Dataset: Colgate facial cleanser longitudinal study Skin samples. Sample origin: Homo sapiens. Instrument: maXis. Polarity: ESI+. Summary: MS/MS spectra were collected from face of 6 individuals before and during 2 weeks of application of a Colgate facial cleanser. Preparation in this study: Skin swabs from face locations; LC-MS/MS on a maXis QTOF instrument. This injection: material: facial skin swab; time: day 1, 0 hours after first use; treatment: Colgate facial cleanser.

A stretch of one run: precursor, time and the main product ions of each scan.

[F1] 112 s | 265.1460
105.0660   12; 109.0666   17; 135.0774   23; 150.0894   19; 166.0840   19
171.1062   11; 172.0852   16; 175.1053   14; 184.1051   11; 203.1068   11
207.0610   27; 207.0927   15; 219.1563   17; 221.1115   14; 223.0941   12
229.0884   13; 235.0083   15; 238.1425   20; 247.1397   17; 263.1356   16
265.1430   100

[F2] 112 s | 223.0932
150.0588   12; 158.0460   14; 176.0709   14; 177.0583   15; 207.0521   10
217.0109   8; 223.0893   100

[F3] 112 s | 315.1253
95.0499   8; 142.0523   16; 149.0603   100; 149.1557   5; 159.1110   18
170.0835   19; 188.0677   39; 188.0871   26; 194.0596   33; 209.0856   18
227.0772   12; 231.0185   24; 236.0526   12; 253.1160   17; 281.1033   17
285.0851   20; 295.1219   17; 296.1428   20; 296.2214   18; 313.1892   20

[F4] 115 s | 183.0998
97.9678   25; 107.0867   17; 108.0850   8; 131.9726   10; 134.0252   7
141.9563   17; 145.9872   14; 155.1110   11; 156.0703   10; 159.9682   34
165.0556   12; 165.0886   23; 175.2054   7; 183.0985   100

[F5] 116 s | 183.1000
98.9686   9; 107.0454   6; 108.9568   5; 109.0636   7; 109.0963   6
113.9597   5; 119.0786   8; 123.0819   6; 125.0613   12; 131.9735   5
132.9724   5; 137.1014   5; 140.9514   4; 141.9552   12; 142.9570   5
156.0757   6; 159.9655   32; 159.9922   3; 160.1270   2; 164.1121   6
165.0899   16; 165.1235   6; 166.1298   10; 167.1144   7; 170.0549   6
183.0993   100

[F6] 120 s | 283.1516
95.0458   8; 113.0901   11; 125.0943   7; 175.0717   6; 177.1056   10
182.9747   3; 187.1684   6; 191.1747   11; 192.1612   6; 207.0939   6
220.0926   7; 223.0964   14; 225.1113   7; 243.2234   3; 246.1552   13
249.1959   5; 264.2577   8; 276.0124   5; 281.1334   6; 283.1503   100

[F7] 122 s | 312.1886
95.0782   5; 124.0806   26; 126.1012   26; 164.0338   9; 176.1372   15
198.0820   21; 202.0762   16; 209.1139   22; 211.0739   12; 221.1692   26
242.0697   22; 248.1807   11; 249.0835   23; 252.1122   19; 255.1280   29
266.1824   42; 267.1772   21; 275.1479   14; 289.0506   20; 294.1682   18
295.1351   22; 312.1890   100

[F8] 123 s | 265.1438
105.0676   85; 105.1155   12; 111.0417   21; 120.0868   60; 121.0734   39
135.0786   31; 139.0748   39; 156.0720   58; 163.1979   29; 172.0901   47
173.0566   43; 175.0793   91; 176.0823   51; 182.0726   68; 183.1087   49
193.1078   12; 199.1116   59; 202.1232   50; 205.1210   41; 213.1191   46
239.0234   100; 242.1081   52; 247.1342   22; 248.1585   49; 261.1513   34

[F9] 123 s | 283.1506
89.0643   25; 111.0745   15; 129.0885   15; 133.0850   18; 139.1147   19
155.1822   18; 167.1117   14; 176.0883   16; 177.1100   12; 195.1280   13
225.2166   13; 241.1364   10; 246.1622   3; 249.1522   14; 257.0742   13
257.2560   17; 261.2358   9; 265.1305   10; 266.1069   13; 269.1333   14
281.1111   15; 281.1476   24; 283.1499   100

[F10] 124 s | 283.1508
160.1258   9; 165.0902   2; 167.0640   7; 169.0835   9; 177.1115   8
177.1273   8; 177.9863   7; 181.1977   7; 183.0918   6; 191.1742   3
203.0735   8; 218.1344   8; 223.0882   6; 231.1395   7; 236.1360   10
243.1365   8; 243.2218   8; 247.1306   5; 255.0433   9; 265.1364   3
266.1411   5; 267.0505   6; 277.1417   7; 281.1334   11; 283.1500   100

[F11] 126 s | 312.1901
149.0544   8; 156.0756   14; 177.0545   11; 177.1234   2; 222.0667   7
223.0858   10; 225.0865   13; 233.1190   13; 235.0645   11; 237.0904   13
253.1350   10; 265.0783   8; 266.1815   22; 267.1727   12; 268.1935   13
285.0681   9; 293.2182   8; 295.1305   8; 310.1155   10; 312.1888   100

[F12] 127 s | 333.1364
106.0426   7; 137.0626   35; 138.0617   9; 144.0716   11; 149.0618   12
167.0694   100; 168.0378   11; 168.0751   7; 169.0505   13; 171.1090   8
185.0511   11; 188.0663   23; 191.0668   11; 197.0793   7; 205.1005   12
209.1143   11; 227.8657   5; 248.1318   6; 258.1925   6; 295.1312   11
299.1379   7; 303.1218   10; 311.1775   6; 316.1130   17; 331.1739   6
331.2104   9
